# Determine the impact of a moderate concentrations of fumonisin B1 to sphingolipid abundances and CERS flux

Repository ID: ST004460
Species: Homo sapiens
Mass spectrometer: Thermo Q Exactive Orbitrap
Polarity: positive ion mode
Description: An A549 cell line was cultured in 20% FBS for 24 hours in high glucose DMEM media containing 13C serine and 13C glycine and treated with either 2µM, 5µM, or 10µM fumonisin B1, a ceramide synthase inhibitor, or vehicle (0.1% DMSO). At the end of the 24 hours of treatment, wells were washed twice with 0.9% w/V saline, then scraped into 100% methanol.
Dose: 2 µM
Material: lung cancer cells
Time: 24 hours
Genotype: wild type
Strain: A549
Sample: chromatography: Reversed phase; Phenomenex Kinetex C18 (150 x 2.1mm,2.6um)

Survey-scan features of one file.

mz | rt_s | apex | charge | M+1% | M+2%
327.178 | 128 | 2.9e5 | 1 | 14 | -
351.142 | 128 | 1.6e5 | - | - | -
337.162 | 129 | 4.4e5 | - | - | -
293.136 | 133 | 3.4e5 | - | - | -
263.125 | 133 | 2.9e5 | - | - | -
220.935 | 133 | 2.2e5 | - | - | -
341.136 | 133 | 2.1e5 | - | - | -
615.166 | 133 | 1.9e5 | - | - | -
381.188 | 134 | 3.0e5 | - | - | -
258.170 | 135 | 1.7e5 | - | - | -
397.162 | 135 | 1.6e5 | 1 | 18 | -
311.126 | 136 | 1.7e5 | - | - | -
295.152 | 136 | 6.2e5 | 1 | 13 | -
339.121 | 136 | 4.2e5 | - | - | -
335.147 | 136 | 1.8e5 | - | - | -
339.178 | 136 | 1.6e5 | - | - | -
365.157 | 136 | 1.5e5 | - | - | -
325.162 | 137 | 3.6e5 | - | - | -
343.173 | 139 | 2.6e5 | - | - | -
359.147 | 146 | 1.6e5 | - | - | -
323.147 | 146 | 5.8e5 | - | - | -
318.191 | 150 | 4.7e5 | 1 | 16 | -
327.121 | 162 | 2.5e5 | - | - | -
348.202 | 162 | 2.4e5 | 1 | 13 | -
369.189 | 162 | 2.1e5 | - | - | -
309.167 | 162 | 1.5e5 | - | - | -
311.147 | 168 | 6.7e5 | - | - | -
392.228 | 168 | 3.0e5 | 1 | 17 | -
397.184 | 168 | 2.3e5 | - | - | -
339.142 | 182 | 3.8e5 | - | - | -
355.116 | 183 | 3.1e5 | - | - | -
299.147 | 189 | 2.4e5 | - | - | -
304.176 | 195 | 1.8e5 | - | - | -
334.186 | 197 | 9.3e5 | 1 | 16 | -
302.196 | 197 | 4.5e5 | 1 | 17 | -
237.029 | 202 | 3.1e5 | - | - | -
307.152 | 202 | 1.9e5 | - | - | -
343.116 | 211 | 1.7e5 | 1 | 17 | -
276.181 | 214 | 1.8e5 | - | - | -
327.142 | 216 | 2.6e5 | 1 | 15 | -
322.186 | 219 | 1.6e5 | - | - | -
315.159 | 223 | 2.5e5 | - | - | -
357.131 | 230 | 1.7e5 | 1 | 19 | -
381.189 | 231 | 1.8e5 | - | - | -
385.183 | 232 | 2.0e5 | 1 | 19 | -
388.233 | 232 | 1.6e5 | - | - | -
376.233 | 237 | 5.0e5 | - | - | -
341.157 | 237 | 3.8e5 | - | - | -
313.180 | 237 | 1.8e5 | - | - | -
336.202 | 238 | 1.4e6 | 1 | 15 | -
331.190 | 238 | 6.2e5 | 1 | 22 | -
318.191 | 244 | 1.6e6 | - | - | -
358.223 | 244 | 2.0e5 | - | - | -
309.170 | 244 | 1.8e5 | 1 | 16 | -
319.195 | 247 | 2.6e5 | - | - | -
323.147 | 247 | 2.6e5 | - | - | -
283.190 | 248 | 2.2e5 | - | - | -
346.223 | 250 | 8.2e5 | - | - | -
380.228 | 250 | 2.7e5 | - | - | -
372.238 | 251 | 1.5e5 | - | - | -
351.178 | 253 | 1.9e5 | 1 | 17 | -
271.190 | 254 | 4.1e5 | 1 | 14 | -
316.176 | 256 | 2.2e5 | - | - | -
288.217 | 256 | 2.0e5 | 1 | 14 | -
420.259 | 258 | 6.0e5 | - | - | -
285.170 | 259 | 1.9e5 | - | - | -
425.215 | 260 | 2.6e5 | - | - | -
255.159 | 262 | 2.2e5 | 1 | 14 | -
311.185 | 262 | 4.7e5 | 1 | 17 | -
320.207 | 262 | 4.1e5 | - | - | -
374.218 | 262 | 2.3e5 | - | - | -
462.270 | 262 | 1.8e5 | - | - | -
285.206 | 262 | 1.8e5 | 1 | 20 | -
394.244 | 265 | 4.5e5 | 1 | 17 | -
245.138 | 265 | 1.7e5 | - | - | -
269.175 | 267 | 1.9e5 | - | - | -
399.199 | 267 | 2.8e5 | 1 | 16 | -
325.201 | 267 | 2.8e5 | 1 | 17 | -
374.254 | 267 | 1.9e5 | 1 | 18 | -
299.146 | 267 | 1.6e5 | - | - | -
332.207 | 268 | 3.2e5 | - | - | -
253.180 | 268 | 2.5e5 | 1 | 17 | -
506.297 | 268 | 2.4e5 | 1 | 26 | -
341.196 | 268 | 1.9e5 | - | - | -
290.196 | 268 | 3.1e5 | 1 | 14 | -
434.275 | 268 | 2.8e5 | - | - | -
295.191 | 273 | 4.9e5 | 1 | 18 | -
364.233 | 273 | 2.1e5 | - | - | -
422.239 | 273 | 1.9e5 | - | - | -
379.216 | 274 | 3.0e5 | - | - | -
418.244 | 274 | 4.6e5 | 1 | 20 | -
441.210 | 274 | 2.5e5 | - | - | -
267.159 | 274 | 1.7e5 | - | - | -
436.254 | 275 | 5.8e5 | - | - | -
448.254 | 275 | 5.2e5 | 1 | 19 | -
367.173 | 275 | 4.6e5 | 1 | 16 | -
383.147 | 275 | 1.8e5 | 1 | 18 | -
416.264 | 277 | 3.7e5 | 1 | 24 | -
490.301 | 277 | 2.6e5 | - | - | -
344.243 | 277 | 2.5e5 | 1 | 19 | -
448.291 | 277 | 1.5e5 | - | - | -
287.185 | 277 | 1.8e5 | - | - | -
615.404 | 280 | 1.0e6 | 1 | 34 | 5
255.196 | 280 | 5.4e5 | 1 | 16 | -
237.185 | 280 | 3.1e5 | 1 | 16 | -
390.249 | 281 | 3.1e5 | - | - | -
257.175 | 281 | 2.6e5 | - | - | -
271.154 | 281 | 2.0e5 | - | - | -
341.232 | 284 | 3.9e5 | 1 | 19 | -
452.249 | 285 | 7.5e5 | 1 | 19 | -
304.212 | 285 | 3.3e5 | 1 | 15 | -
341.157 | 285 | 3.3e5 | - | - | -
358.259 | 285 | 1.8e5 | 1 | 29 | -
369.227 | 285 | 1.7e5 | 1 | 21 | -
336.202 | 286 | 1.1e6 | 1 | 15 | -
329.175 | 286 | 7.2e5 | 1 | 22 | -
378.249 | 286 | 2.7e5 | - | - | -
315.159 | 286 | 2.6e5 | 1 | 19 | -
502.193 | 286 | 1.8e5 | 1 | 23 | -
430.244 | 286 | 1.7e5 | - | - | -
446.275 | 286 | 1.6e5 | - | - | -
450.270 | 287 | 3.9e5 | - | - | -
392.228 | 287 | 3.0e5 | - | - | -
334.222 | 289 | 2.5e5 | - | - | -
304.176 | 289 | 2.0e5 | - | - | -
329.196 | 290 | 2.1e5 | - | - | -
432.259 | 291 | 5.6e5 | 1 | 21 | -
343.188 | 291 | 2.9e5 | 1 | 13 | -
249.089 | 291 | 1.5e5 | - | - | -
313.198 | 293 | 2.4e5 | - | - | -
398.242 | 293 | 2.1e5 | 1 | 28 | -
376.260 | 294 | 9.5e5 | 1 | 22 | -
279.193 | 294 | 3.9e5 | 1 | 13 | -
257.211 | 294 | 2.7e5 | 1 | 15 | -
299.258 | 294 | 1.7e5 | - | - | -
460.291 | 295 | 2.8e5 | 1 | 25 | -
335.243 | 296 | 2.5e5 | 1 | 20 | -
291.217 | 296 | 2.2e5 | - | - | -
383.168 | 296 | 9.2e5 | 1 | 18 | -
357.225 | 296 | 5.4e5 | 1 | 18 | -
308.243 | 296 | 4.3e5 | 1 | 15 | -
399.142 | 296 | 4.0e5 | 1 | 15 | -
343.248 | 296 | 1.8e5 | - | - | -
316.212 | 296 | 1.7e5 | - | - | -
493.837 | 297 | 3.7e5 | - | - | -
515.349 | 297 | 3.0e5 | 2 | 46 | -
320.207 | 298 | 7.0e5 | 1 | 13 | -
521.164 | 298 | 1.8e5 | 1 | 30 | -
451.787 | 298 | 1.5e5 | - | - | -
449.309 | 298 | 1.8e6 | 2 | 47 | -
352.269 | 298 | 1.7e6 | 1 | 17 | -
516.209 | 298 | 1.2e6 | 1 | 26 | -
397.299 | 298 | 7.0e5 | - | - | -
493.335 | 298 | 6.5e5 | 1 | 17 | -
360.238 | 298 | 3.8e5 | - | - | -
379.269 | 298 | 1.8e5 | - | - | -
388.269 | 298 | 1.7e5 | - | - | -
471.322 | 299 | 1.3e6 | 2 | 42 | -
363.734 | 299 | 2.6e5 | - | - | -
306.290 | 299 | 1.9e5 | - | - | -
534.327 | 300 | 2.0e5 | - | - | -
407.760 | 301 | 3.0e5 | - | - | -
429.774 | 301 | 2.0e5 | - | - | -
445.277 | 301 | 1.0e6 | - | - | -
401.251 | 301 | 8.4e5 | - | - | -
748.506 | 301 | 7.3e5 | 1 | 15 | -
533.330 | 301 | 7.0e5 | - | - | -
577.356 | 301 | 5.4e5 | - | - | -
621.382 | 301 | 4.3e5 | - | - | -
549.304 | 301 | 3.1e5 | - | - | -
434.239 | 301 | 2.8e5 | 1 | 19 | -
555.312 | 301 | 1.7e5 | - | - | -
361.256 | 302 | 5.8e5 | 2 | 31 | -
385.747 | 302 | 3.5e5 | 2 | 23 | -
665.408 | 302 | 2.8e5 | - | - | -
271.190 | 302 | 2.4e5 | 1 | 21 | -
461.251 | 302 | 2.2e5 | 1 | 26 | -
374.756 | 302 | 2.2e5 | - | - | -
345.191 | 302 | 1.9e5 | - | - | -
489.304 | 302 | 8.9e5 | - | - | -
593.330 | 302 | 2.4e5 | - | - | -
505.277 | 303 | 2.9e5 | - | - | -
637.356 | 303 | 1.9e5 | 1 | 32 | -
311.222 | 303 | 1.7e5 | - | - | -
574.407 | 304 | 2.7e5 | - | - | -
316.248 | 304 | 1.5e5 | - | - | -
530.380 | 304 | 2.5e5 | - | - | -
386.254 | 304 | 1.7e5 | - | - | -
325.237 | 305 | 3.4e5 | 1 | 20 | -
446.282 | 305 | 1.9e5 | - | - | -
578.360 | 305 | 1.6e5 | - | - | -
599.338 | 305 | 1.5e5 | - | - | -
263.056 | 308 | 5.8e5 | - | - | -
406.244 | 308 | 3.4e5 | 1 | 17 | -
318.228 | 308 | 1.7e5 | - | - | -
269.175 | 308 | 5.0e5 | 1 | 17 | -
224.063 | 308 | 3.2e5 | - | - | -
239.107 | 308 | 3.0e5 | 1 | 18 | -
286.201 | 308 | 2.6e5 | - | - | -
283.121 | 308 | 1.8e5 | - | - | -
327.008 | 308 | 1.5e5 | - | - | -
478.330 | 309 | 2.0e5 | - | - | -
313.237 | 311 | 8.9e5 | 1 | 18 | -
227.201 | 311 | 2.8e5 | - | - | -
416.301 | 311 | 1.6e5 | 1 | 28 | -
456.317 | 311 | 4.3e5 | 2 | 48 | -
330.264 | 311 | 4.0e5 | 1 | 17 | -
404.264 | 311 | 3.0e5 | 1 | 19 | -
335.219 | 311 | 2.3e5 | - | - | -
327.214 | 311 | 1.8e5 | - | - | -
305.232 | 311 | 1.6e5 | - | - | -
434.304 | 312 | 6.7e5 | 2 | 49 | -
412.291 | 313 | 8.5e5 | 2 | 43 | -
390.278 | 313 | 8.2e5 | 1 | 10 | -
402.249 | 313 | 4.6e5 | 1 | 18 | -
322.259 | 313 | 3.7e5 | - | - | -
674.469 | 314 | 1.2e6 | 1 | 32 | 7
476.286 | 314 | 6.0e5 | - | - | -
350.217 | 314 | 2.2e5 | - | - | -
630.443 | 314 | 1.7e6 | 1 | 32 | 6
366.285 | 314 | 1.3e6 | 1 | 18 | -
718.495 | 314 | 6.6e5 | 1 | 40 | -
415.267 | 314 | 5.1e5 | - | - | -
550.323 | 314 | 2.4e5 | - | - | -
368.264 | 314 | 1.8e5 | 2 | 33 | -
349.259 | 314 | 1.8e5 | - | - | -
359.164 | 315 | 2.0e5 | 1 | 26 | -
459.293 | 316 | 5.1e5 | - | - | -
371.241 | 316 | 4.5e5 | - | - | -
327.253 | 316 | 3.4e5 | 1 | 19 | -
503.319 | 316 | 3.4e5 | 1 | 18 | -
390.779 | 316 | 3.3e5 | - | - | -
315.217 | 316 | 2.1e5 | 1 | 18 | -
591.372 | 316 | 2.0e5 | - | - | -
341.269 | 316 | 1.7e5 | - | - | -
547.346 | 316 | 2.6e5 | - | - | -
285.206 | 319 | 1.7e5 | - | - | -
530.372 | 319 | 2.9e5 | 2 | 53 | -
508.359 | 322 | 5.1e5 | 2 | 48 | -
295.227 | 322 | 3.0e5 | 1 | 16 | -
486.346 | 323 | 8.1e5 | 2 | 47 | -
464.333 | 324 | 8.3e5 | 2 | 51 | -
332.243 | 324 | 2.4e5 | - | - | -
418.280 | 324 | 2.3e5 | 1 | 23 | -
442.319 | 325 | 7.8e5 | 2 | 42 | -
315.196 | 327 | 2.0e6 | 1 | 22 | -
420.306 | 327 | 5.2e5 | 2 | 46 | -
337.177 | 327 | 2.5e5 | 1 | 24 | -
277.180 | 327 | 4.0e5 | 1 | 17 | -
283.190 | 327 | 3.2e5 | 1 | 16 | -
300.217 | 327 | 2.4e5 | - | - | -
221.117 | 328 | 2.5e5 | 1 | 14 | -
285.242 | 328 | 2.0e5 | - | - | -
294.207 | 328 | 1.9e5 | 1 | 18 | -
734.527 | 328 | 9.3e5 | 1 | 35 | -
492.281 | 329 | 6.6e5 | 1 | 23 | -
398.293 | 329 | 4.1e5 | 2 | 46 | -
418.244 | 329 | 3.7e5 | 1 | 15 | -
383.279 | 329 | 2.7e5 | 1 | 23 | -
376.280 | 329 | 2.2e5 | - | - | -
313.180 | 329 | 1.6e5 | - | - | -
359.164 | 330 | 2.9e5 | 1 | 26 | -
400.306 | 330 | 2.4e5 | 1 | 23 | -
329.232 | 330 | 1.7e5 | - | - | -
690.501 | 331 | 1.3e6 | 1 | 29 | 6
271.227 | 331 | 3.1e5 | 1 | 18 | -
297.243 | 333 | 9.3e5 | 1 | 21 | -
325.201 | 333 | 5.8e5 | 1 | 18 | -
515.367 | 333 | 1.7e5 | 2 | 61 | -
646.474 | 334 | 1.6e6 | 1 | 31 | 7
279.232 | 334 | 2.3e5 | 1 | 17 | -
277.216 | 334 | 1.8e5 | - | - | -
524.163 | 335 | 1.7e5 | 1 | 23 | -
493.354 | 335 | 3.2e5 | 2 | 51 | -
559.425 | 337 | 6.0e5 | - | - | -
299.222 | 337 | 3.4e5 | 1 | 16 | 9
471.341 | 337 | 5.5e5 | 2 | 49 | -
449.327 | 339 | 6.4e5 | 2 | 43 | -
385.295 | 339 | 1.5e5 | 1 | 28 | -
230.248 | 339 | 3.8e5 | 1 | 13 | -
336.105 | 339 | 3.1e5 | 1 | 21 | -
319.079 | 339 | 2.8e5 | 1 | 21 | -
270.316 | 339 | 2.1e5 | 1 | 19 | -
427.314 | 340 | 5.4e5 | 2 | 42 | -
241.177 | 341 | 3.3e5 | 1 | 12 | -
594.161 | 341 | 2.3e5 | 1 | 35 | -
405.301 | 342 | 4.2e5 | 2 | 43 | -
223.112 | 342 | 3.5e5 | 1 | 18 | -
431.298 | 342 | 1.6e5 | - | - | -
365.278 | 342 | 7.8e5 | 1 | 18 | -
310.201 | 342 | 2.6e5 | 1 | 18 | -
383.288 | 342 | 2.0e5 | - | - | -
240.232 | 343 | 2.9e5 | 1 | 15 | -
236.222 | 343 | 1.7e5 | - | - | -
309.206 | 344 | 9.7e5 | 1 | 17 | 5
376.233 | 344 | 4.7e5 | 1 | 17 | -
378.249 | 344 | 1.9e5 | - | - | -
748.542 | 344 | 6.7e5 | 1 | 12 | -
299.258 | 344 | 4.3e5 | 1 | 20 | -
281.248 | 344 | 3.6e5 | 1 | 17 | -
387.272 | 344 | 3.0e5 | 1 | 15 | -
341.305 | 344 | 1.8e5 | 1 | 20 | -
263.237 | 344 | 1.8e5 | 1 | 21 | -
249.182 | 344 | 1.7e5 | - | - | -
321.240 | 345 | 5.6e5 | 1 | 16 | -
365.290 | 345 | 2.5e5 | 1 | 22 | -
294.207 | 345 | 4.8e5 | 1 | 16 | -
704.516 | 346 | 1.1e6 | 1 | 34 | 9
311.126 | 347 | 2.6e5 | - | - | -
322.201 | 347 | 1.6e5 | - | - | -
660.490 | 347 | 1.5e6 | 1 | 32 | 7
343.246 | 347 | 2.7e5 | 1 | 16 | -
289.144 | 347 | 1.6e5 | - | - | -
321.264 | 349 | 7.3e5 | 1 | 19 | -
283.121 | 349 | 3.0e5 | - | - | -
332.120 | 350 | 1.5e6 | 1 | 4 | 14
338.290 | 350 | 1.4e6 | 1 | 17 | -
337.075 | 350 | 1.2e6 | 1 | 4 | 12
315.093 | 350 | 9.3e5 | 1 | 4 | 11
224.063 | 350 | 5.5e5 | - | - | -
298.082 | 350 | 4.9e5 | - | - | -
299.062 | 350 | 3.6e5 | - | - | -
333.119 | 350 | 2.6e5 | - | - | -
225.043 | 350 | 2.3e5 | - | - | -
353.049 | 350 | 2.2e5 | - | - | -
336.105 | 350 | 2.0e5 | - | - | -
338.074 | 350 | 1.8e5 | - | - | -
319.079 | 350 | 1.6e5 | 1 | 19 | -
316.093 | 350 | 1.6e5 | - | - | -
341.109 | 350 | 1.5e5 | - | - | -
285.290 | 350 | 1.6e6 | 1 | 17 | -
271.169 | 350 | 7.4e5 | 1 | 19 | -
255.232 | 350 | 2.1e5 | - | - | -
367.284 | 350 | 2.0e5 | 1 | 24 | -
348.238 | 350 | 1.9e5 | - | - | -
339.217 | 351 | 4.5e5 | 1 | 18 | -
321.150 | 352 | 1.1e6 | 1 | 18 | -
343.132 | 353 | 5.1e5 | - | - | -
279.196 | 353 | 2.0e5 | 1 | 19 | -
304.300 | 353 | 1.6e6 | 1 | 24 | 2
277.237 | 353 | 5.3e5 | - | - | -
294.264 | 353 | 4.8e5 | - | - | -
313.237 | 353 | 2.6e5 | 1 | 20 | -
285.185 | 353 | 1.6e5 | - | - | -
301.285 | 354 | 1.8e6 | 1 | 16 | -
309.279 | 356 | 1.7e5 | 1 | 22 | -
305.175 | 356 | 2.5e5 | - | - | -
291.196 | 357 | 6.4e5 | 1 | 18 | -
221.117 | 357 | 4.7e5 | 1 | 13 | -
253.144 | 357 | 4.4e5 | 1 | 13 | -
313.274 | 357 | 2.7e5 | - | - | -
331.188 | 357 | 6.7e5 | 1 | 15 | -
277.180 | 357 | 5.3e5 | 1 | 19 | -
299.162 | 357 | 4.7e5 | 1 | 18 | -
267.232 | 358 | 1.9e5 | 1 | 20 | -
358.295 | 358 | 1.5e5 | 1 | 21 | -
355.284 | 358 | 6.8e5 | - | - | -
377.266 | 358 | 2.0e5 | 1 | 22 | -
328.216 | 359 | 1.9e5 | - | - | -
372.311 | 360 | 4.7e5 | 1 | 21 | -
329.154 | 360 | 1.0e6 | 1 | 26 | -
369.300 | 360 | 3.9e5 | 1 | 23 | -
445.314 | 360 | 1.9e5 | - | - | -
323.222 | 362 | 1.7e5 | - | - | -
383.315 | 362 | 1.6e5 | 1 | 30 | -
379.306 | 362 | 2.6e5 | - | - | -
401.288 | 364 | 3.4e5 | 1 | 19 | -
372.242 | 364 | 1.6e5 | - | - | -
269.248 | 364 | 1.4e6 | 1 | 19 | -
286.274 | 364 | 1.6e5 | 1 | 19 | -
357.262 | 365 | 3.9e5 | 1 | 14 | -
504.321 | 365 | 2.5e5 | 1 | 17 | -
336.311 | 365 | 2.5e5 | 1 | 13 | -
321.240 | 365 | 1.9e5 | 1 | 19 | -
630.479 | 365 | 1.8e5 | 1 | 31 | -
352.306 | 365 | 1.8e6 | 1 | 20 | -
335.279 | 365 | 8.4e5 | 1 | 17 | -
460.294 | 365 | 3.6e5 | 1 | 21 | -
416.268 | 365 | 3.2e5 | 1 | 15 | -
288.253 | 367 | 5.5e5 | - | - | -
283.263 | 368 | 2.1e5 | 1 | 18 | -
586.453 | 368 | 1.7e5 | 1 | 32 | -
299.258 | 369 | 4.7e5 | 1 | 18 | -
291.253 | 370 | 6.7e5 | 1 | 16 | -
395.223 | 370 | 1.9e5 | 1 | 20 | -
647.341 | 370 | 1.8e5 | 1 | 36 | -
308.280 | 370 | 7.1e5 | - | - | -
659.413 | 370 | 2.9e5 | 1 | 40 | -
676.439 | 370 | 2.6e5 | 1 | 34 | -
642.386 | 370 | 2.6e5 | 1 | 36 | -
271.227 | 371 | 2.4e5 | - | - | -
542.427 | 371 | 2.0e5 | 1 | 33 | 23
259.190 | 372 | 1.5e5 | - | - | -
357.147 | 373 | 5.1e5 | - | - | -
249.185 | 373 | 3.7e5 | 1 | 17 | -
247.227 | 373 | 3.0e5 | - | - | -
244.227 | 373 | 1.7e5 | - | - | -
230.248 | 375 | 1.6e6 | 1 | 15 | -
440.268 | 375 | 3.9e5 | 1 | 20 | -
498.400 | 375 | 2.6e5 | 1 | 25 | -
